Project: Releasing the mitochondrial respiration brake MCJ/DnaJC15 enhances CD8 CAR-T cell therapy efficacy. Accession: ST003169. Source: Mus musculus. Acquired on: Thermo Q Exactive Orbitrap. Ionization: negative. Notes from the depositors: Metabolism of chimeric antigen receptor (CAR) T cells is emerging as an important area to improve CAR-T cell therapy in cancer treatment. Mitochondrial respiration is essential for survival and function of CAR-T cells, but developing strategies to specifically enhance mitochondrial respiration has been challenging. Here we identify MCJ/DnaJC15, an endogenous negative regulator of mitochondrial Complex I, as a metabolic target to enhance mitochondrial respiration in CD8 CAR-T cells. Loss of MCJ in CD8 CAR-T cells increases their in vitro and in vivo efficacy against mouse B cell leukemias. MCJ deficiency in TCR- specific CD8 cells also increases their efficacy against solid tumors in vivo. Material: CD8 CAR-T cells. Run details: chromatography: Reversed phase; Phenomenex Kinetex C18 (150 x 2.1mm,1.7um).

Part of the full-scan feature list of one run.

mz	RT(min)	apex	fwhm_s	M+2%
327.164	1.85	2.1e5	2	-
482.295	1.85	2.1e5	2	-
115.040	1.85	2.1e5	20	-
353.137	1.85	2.0e5	3	-
301.202	1.85	2.0e5	5	-
339.164	1.85	1.9e5	3	-
329.124	1.85	1.5e5	9	-
245.103	1.85	1.5e5	12	-
290.133	1.85	1.3e5	3	-
307.096	1.85	1.2e5	2	-
276.054	1.85	1.2e5	5	-
245.176	1.85	1.1e5	4	-
389.145	1.85	9.5e4	4	-
295.095	1.85	8.5e4	3	-
94.981	1.85	7.0e4	3	-
394.172	1.85	6.5e4	2	-
307.195	1.85	5.7e4	2	-
379.153	1.85	5.5e4	2	-
286.083	1.85	4.4e5	6	-
319.176	1.85	2.4e5	11	-
345.050	1.85	1.6e5	8	-
347.244	1.85	1.5e5	2	-
533.224	1.85	1.4e5	1	-
313.202	1.85	1.3e5	5	-
364.169	1.85	9.2e4	4	-
302.169	1.85	8.1e4	6	-
233.103	1.85	7.6e4	9	-
179.108	1.85	7.2e4	2	-
387.202	1.86	3.5e5	14	-
302.073	1.86	2.5e5	5	-
275.114	1.86	2.0e5	8	-
223.098	1.86	1.7e5	20	-
267.073	1.86	1.5e5	5	-
319.155	1.86	1.3e5	3	-
423.179	1.86	1.1e5	2	-
330.164	1.86	1.0e5	6	-
391.161	1.86	9.7e4	9	-
156.075	1.86	9.3e4	2	-
393.177	1.86	8.1e4	4	-
353.179	1.86	7.6e4	2	-
109.030	1.86	5.5e4	4	-
331.176	1.86	4.3e5	14	-
287.114	1.86	3.5e5	7	-
195.103	1.86	3.0e5	6	-
165.019	1.86	2.8e5	23	-
301.096	1.86	2.2e5	7	-
315.218	1.86	2.0e5	2	-
258.106	1.86	1.5e5	3	-
295.137	1.86	1.4e5	2	-
453.210	1.86	1.3e5	1	-
578.237	1.86	1.2e5	4	-
379.161	1.86	1.0e5	2	-
562.242	1.86	9.1e4	2	-
559.312	1.86	8.3e4	2	-
454.193	1.86	8.0e4	3	-
399.166	1.86	7.9e4	3	-
339.181	1.86	7.7e4	6	-
249.113	1.86	6.9e4	3	-
112.052	1.86	6.3e4	65	-
673.344	1.86	6.1e4	2	-
269.212	1.86	6.0e4	9	-
311.187	1.86	5.5e4	4	-
363.166	1.87	4.0e5	5	-
283.137	1.87	3.5e5	3	-
389.218	1.87	2.7e5	4	-
341.179	1.87	2.6e5	3	-
316.185	1.87	2.0e5	3	-
303.109	1.87	1.8e5	8	-
139.076	1.87	1.6e5	9	-
450.198	1.87	1.1e5	2	-
369.228	1.87	8.7e4	4	-
427.174	1.87	7.2e4	1	-
66.010	1.87	6.6e4	1	-
290.169	1.87	5.4e4	2	-
343.140	1.87	2.7e5	8	-
445.245	1.87	2.1e5	14	-
125.061	1.87	9.7e4	6	-
346.159	1.87	9.5e4	8	-
118.927	1.87	6.5e4	5	-
300.098	1.87	2.7e5	7	-
293.124	1.87	1.7e5	3	-
137.061	1.87	1.7e5	8	-
347.135	1.87	1.5e5	9	-
564.258	1.87	1.4e5	10	-
169.051	1.87	9.2e4	5	-
355.195	1.87	8.4e4	4	-
351.166	1.87	8.1e4	2	-
321.156	1.88	5.7e5	3	-
391.197	1.88	4.8e5	10	-
559.276	1.88	2.0e5	2	-
517.268	1.88	1.9e5	2	-
177.092	1.88	1.4e5	4	-
465.234	1.88	1.3e5	9	-
438.198	1.88	7.5e4	4	-
462.963	1.88	7.0e4	2	-
295.086	1.88	7.0e4	2	-
409.164	1.88	6.9e4	3	-
113.061	1.88	6.0e5	7	-
473.239	1.88	3.9e5	2	-
317.197	1.88	3.8e5	4	-
135.045	1.88	3.4e5	1	-
309.153	1.88	2.7e5	3	-
407.193	1.88	2.7e5	4	-
357.155	1.88	2.5e5	12	-
307.140	1.88	2.4e5	4	-
295.119	1.88	2.3e5	6	-
349.187	1.88	2.2e5	9	-
151.076	1.88	1.9e5	7	-
162.020	1.88	1.6e5	2	-
335.171	1.88	1.5e5	7	-
95.050	1.88	1.5e5	5	-
247.155	1.88	1.4e5	5	-
225.150	1.88	1.3e5	6	-
153.056	1.88	1.2e5	10	-
407.229	1.88	1.2e5	7	-
256.192	1.88	9.7e4	1	-
223.134	1.88	8.7e4	3	-
387.239	1.88	8.5e4	6	-
423.224	1.88	7.4e4	2	-
261.985	1.88	7.0e4	2	-
303.218	1.88	6.7e4	2	-
375.202	1.89	4.7e5	10	-
266.148	1.89	4.3e5	3	-
267.124	1.89	2.9e5	5	-
111.045	1.89	2.7e5	7	-
433.244	1.89	2.7e5	7	-
350.125	1.89	2.6e5	2	-
225.062	1.89	2.4e5	4	-
395.192	1.89	2.3e5	2	-
66.287	1.89	2.0e5	2	-
163.076	1.89	1.9e5	4	-
531.303	1.89	1.9e5	1	-
437.239	1.89	1.7e5	7	-
435.224	1.89	1.4e5	15	-
365.073	1.89	1.4e5	2	-
118.030	1.89	1.3e5	2	-
79.957	1.89	1.2e5	3	-
371.244	1.89	9.4e4	4	-
139.040	1.89	8.7e4	8	-
83.050	1.89	8.0e4	2	-
135.045	1.89	3.5e5	2	-
419.192	1.89	3.0e5	11	-
321.174	1.89	2.2e5	2	-
365.182	1.89	1.8e5	5	-
306.164	1.89	1.6e5	7	-
211.046	1.89	1.2e5	4	-
227.165	1.89	1.1e5	4	-
323.107	1.89	1.1e5	1	-
376.169	1.89	8.5e4	6	-
99.045	1.90	5.9e5	9	-
253.108	1.90	4.5e5	5	-
151.040	1.90	4.2e5	3	-
289.166	1.90	3.9e5	5	-
285.207	1.90	3.5e5	2	-
299.113	1.90	2.5e5	4	-
167.071	1.90	2.2e5	9	-
449.239	1.90	1.9e5	9	-
403.161	1.90	1.3e5	5	-
207.139	1.90	1.1e5	1	-
219.087	1.90	1.0e5	9	-
363.202	1.90	4.9e5	5	-
235.098	1.90	1.7e5	5	-
73.030	1.90	1.4e5	11	-
453.234	1.90	1.4e5	4	-
195.066	1.90	1.2e5	7	-
313.129	1.91	4.2e5	5	-
263.129	1.91	2.6e5	2	-
421.208	1.91	1.9e5	12	-
97.066	1.91	1.9e5	11	-
531.283	1.91	1.2e5	1	-
449.203	1.91	1.2e5	6	-
263.150	1.91	1.0e5	3	-
369.156	1.91	9.8e4	8	-
507.281	1.91	9.6e4	2	-
166.040	1.91	8.9e4	3	-
211.134	1.91	6.1e5	3	-
315.145	1.91	5.9e5	8	-
301.129	1.91	5.7e5	8	-
359.171	1.91	5.6e5	14	-
345.155	1.91	4.8e5	13	-
373.187	1.91	4.4e5	12	-
379.197	1.91	3.5e5	5	-
403.234	1.91	3.4e5	4	-
389.182	1.91	3.3e5	14	-
379.156	1.91	2.9e5	2	-
323.169	1.91	2.7e5	3	-
371.208	1.91	2.4e5	9	-
524.279	1.91	2.3e5	9	-
429.213	1.91	2.3e5	13	-
500.278	1.91	2.1e5	8	-
333.192	1.91	2.0e5	13	-
551.254	1.91	1.9e5	3	-
377.218	1.91	1.9e5	9	-
321.192	1.91	1.7e5	5	-
649.330	1.91	1.5e5	2	-
199.170	1.91	1.4e5	8	-
489.234	1.91	1.4e5	11	-
505.266	1.91	1.4e5	13	-
619.261	1.91	1.4e5	1	-
550.279	1.91	1.3e5	2	-
506.235	1.91	1.3e5	2	-
339.145	1.91	1.1e5	9	-
673.420	1.91	1.1e5	2	-
678.362	1.91	1.0e5	2	-
127.076	1.91	1.0e5	7	-
245.176	1.91	9.6e4	2	-
420.196	1.91	8.6e4	2	-
173.082	1.91	6.6e4	2	-
237.098	1.92	5.5e5	12	-
201.113	1.92	5.0e5	4	-
345.192	1.92	3.2e5	10	-
193.087	1.92	3.0e5	2	-
420.243	1.92	2.3e5	2	-
373.150	1.92	2.2e5	8	-
656.378	1.92	1.6e5	11	-
113.024	1.92	1.5e5	28	-
244.164	1.92	1.3e5	1	-
393.213	1.92	1.2e5	8	-
369.192	1.92	1.2e5	15	-
362.190	1.92	9.0e4	4	-
375.166	1.92	3.5e5	10	-
285.134	1.92	3.4e5	12	-
345.228	1.92	2.2e5	14	-
387.166	1.92	2.1e5	10	-
375.239	1.92	1.8e5	4	-
417.177	1.92	1.5e5	11	-
369.239	1.92	1.4e5	2	-
291.145	1.92	5.5e5	3	-
297.135	1.92	2.8e5	11	-
359.066	1.92	1.5e5	9	-
615.302	1.92	1.1e5	5	-
357.228	1.92	1.1e5	7	-
355.140	1.92	1.1e5	2	-
201.150	1.93	6.0e5	6	-
239.067	1.93	5.8e5	2	-
361.187	1.93	4.3e5	8	-
573.292	1.93	3.2e5	2	-
327.145	1.93	2.7e5	10	-
446.258	1.93	2.0e5	3	-
359.135	1.93	1.6e5	4	-
565.270	1.93	1.5e5	2	-
379.234	1.93	1.3e5	3	-
546.247	1.93	1.2e5	9	-
360.174	1.93	1.2e5	13	-
183.012	1.93	1.1e5	3	-
173.046	1.93	9.7e4	9	-
366.164	1.93	8.5e4	2	-
397.227	1.93	6.1e5	3	-
283.104	1.93	4.8e5	10	-
283.155	1.93	4.0e5	13	-
361.150	1.93	3.6e5	8	-
393.171	1.93	3.5e5	3	-
421.245	1.93	1.7e5	7	-
337.185	1.93	1.6e5	4	-
282.207	1.93	1.4e5	2	-
550.251	1.93	1.3e5	2	-
475.219	1.93	1.2e5	9	-
421.227	1.94	4.3e5	3	-
161.100	1.94	4.1e5	10	-
323.190	1.94	3.0e5	3	-
441.253	1.94	2.8e5	2	-
405.177	1.94	2.0e5	8	-
269.103	1.94	1.5e5	11	-
228.991	1.94	9.9e4	7	-
155.108	1.94	4.5e5	4	-
209.155	1.94	2.8e5	2	-
303.181	1.94	2.3e5	11	-
491.250	1.94	1.6e5	11	-
274.138	1.94	1.1e5	1	-
508.268	1.94	9.7e4	2	-
281.103	1.94	9.0e4	2	-
183.103	1.95	4.8e5	6	-
476.278	1.95	2.1e5	8	-
629.318	1.95	1.6e5	2	-
349.206	1.95	1.2e5	2	-
447.260	1.95	1.2e5	13	-
501.271	1.95	1.0e5	10	-
273.171	1.95	5.9e5	7	-
287.150	1.95	5.8e5	6	-
403.197	1.95	5.0e5	9	-
363.181	1.95	4.4e5	3	-
401.182	1.95	2.6e5	9	-
582.378	1.95	1.9e5	9	-
459.224	1.95	1.8e5	9	-
485.279	1.95	1.6e5	2	-
269.212	1.95	1.5e5	8	-
407.186	1.95	1.5e5	2	-
609.324	1.95	1.3e5	4	-
159.066	1.95	1.2e5	12	-
331.249	1.95	1.2e5	4	-
363.239	1.95	1.2e5	5	-
247.191	1.95	1.1e5	3	-
473.276	1.95	9.7e4	3	-
734.425	1.95	9.7e4	6	-
457.208	1.95	8.4e4	1	-
431.192	1.96	1.9e5	12	-
144.046	1.96	1.6e5	3	-
349.150	1.96	1.6e5	7	-
664.347	1.96	1.5e5	10	-
636.352	1.96	1.1e5	4	-
682.394	1.96	1.0e5	3	-
771.394	1.96	1.0e5	2	-
762.420	1.96	8.0e4	3	-
222.121	1.96	5.0e5	9	-
301.166	1.96	5.0e5	7	-
401.218	1.96	3.0e5	10	-
366.222	1.96	2.5e5	2	-
463.219	1.96	1.2e5	11	-
568.362	1.96	1.2e5	11	-
461.203	1.96	1.0e5	6	-
93.001	1.96	9.3e4	4	-
210.122	1.96	8.9e4	3	-
695.397	1.96	8.0e4	2	-
540.331	1.96	2.7e5	12	-
367.231	1.96	2.6e5	2	-
624.352	1.96	2.5e5	12	-
279.124	1.96	2.5e5	9	-
249.113	1.96	2.0e5	2	-
599.321	1.96	2.0e5	3	-
385.187	1.96	1.9e5	10	-
411.242	1.96	1.7e5	2	-
429.250	1.96	1.7e5	9	-
612.331	1.96	1.6e5	10	-
463.255	1.96	1.5e5	13	-
256.236	1.96	1.4e5	4	-
545.297	1.96	1.3e5	2	-
353.233	1.96	1.2e5	2	-
399.166	1.96	1.2e5	2	-
529.305	1.96	1.1e5	2	-
302.073	1.96	9.9e4	2	-
748.440	1.96	8.0e4	5	-
531.281	1.96	7.9e4	2	-
251.096	1.96	7.8e4	2	-
713.352	1.97	3.5e5	3	-
554.346	1.97	3.3e5	10	-
405.213	1.97	3.1e5	10	-
433.208	1.97	2.7e5	11	-
283.119	1.97	2.5e5	7	-
297.120	1.97	2.4e5	11	-
347.208	1.97	1.3e5	11	-
129.092	1.97	5.6e5	2	-
587.307	1.97	4.6e5	3	-
643.334	1.97	3.2e5	3	-
670.394	1.97	1.2e5	8	-
219.088	1.97	1.1e5	6	-
427.198	1.97	9.8e4	2	-
413.182	1.97	9.5e4	4	-
181.123	1.97	9.4e4	4	-
277.145	1.98	5.2e5	3	-
381.232	1.98	4.9e5	3	-
168.030	1.98	4.1e5	4	-
353.215	1.98	3.8e5	4	-
639.371	1.98	3.1e5	12	-
626.346	1.98	2.5e5	10	-
371.171	1.98	2.3e5	16	-
526.294	1.98	1.6e5	10	-
559.313	1.98	1.2e5	3	-
332.174	1.98	1.2e5	2	-
374.190	1.98	1.0e5	10	-
427.234	1.98	9.8e4	5	-
449.276	1.98	9.6e4	2	-
666.399	1.98	3.1e5	14	-
145.051	1.98	3.0e5	4	-
415.197	1.98	2.4e5	9	-
694.394	1.98	2.1e5	15	-
355.176	1.98	1.9e5	9	-
455.267	1.98	1.9e5	8	-
448.274	1.98	1.8e5	3	-
330.237	1.98	1.6e5	3	-
477.234	1.98	1.5e5	13	-
692.378	1.98	1.4e5	8	-
566.347	1.98	1.1e5	3	-
701.352	1.98	1.1e5	2	-
329.176	1.98	9.6e4	2	-
753.384	1.99	2.5e5	3	-
181.087	1.99	2.0e5	6	-
208.106	1.99	1.3e5	12	-
475.291	1.99	1.2e5	4	-
389.237	1.99	1.1e5	3	-
299.186	1.99	5.4e5	3	-
231.124	1.99	4.4e5	3	-
351.221	1.99	4.3e5	3	-
373.223	1.99	2.4e5	12	-
217.108	1.99	2.0e5	4	-
474.287	1.99	1.4e5	3	-
271.192	2.00	5.6e5	3	-
329.233	2.00	5.2e5	4	-
402.232	2.00	4.7e5	3	-
359.207	2.00	4.0e5	7	-
177.092	2.00	3.7e5	2	-
366.222	2.00	3.6e5	3	-
680.415	2.00	3.2e5	16	-
653.387	2.00	3.1e5	11	-
447.224	2.00	2.6e5	14	-
683.342	2.00	2.1e5	3	-
459.260	2.00	1.6e5	11	-
418.215	2.00	1.6e5	4	-
405.249	2.00	1.1e5	3	-
709.449	2.00	1.1e5	2	-
381.247	2.00	9.7e4	2	-
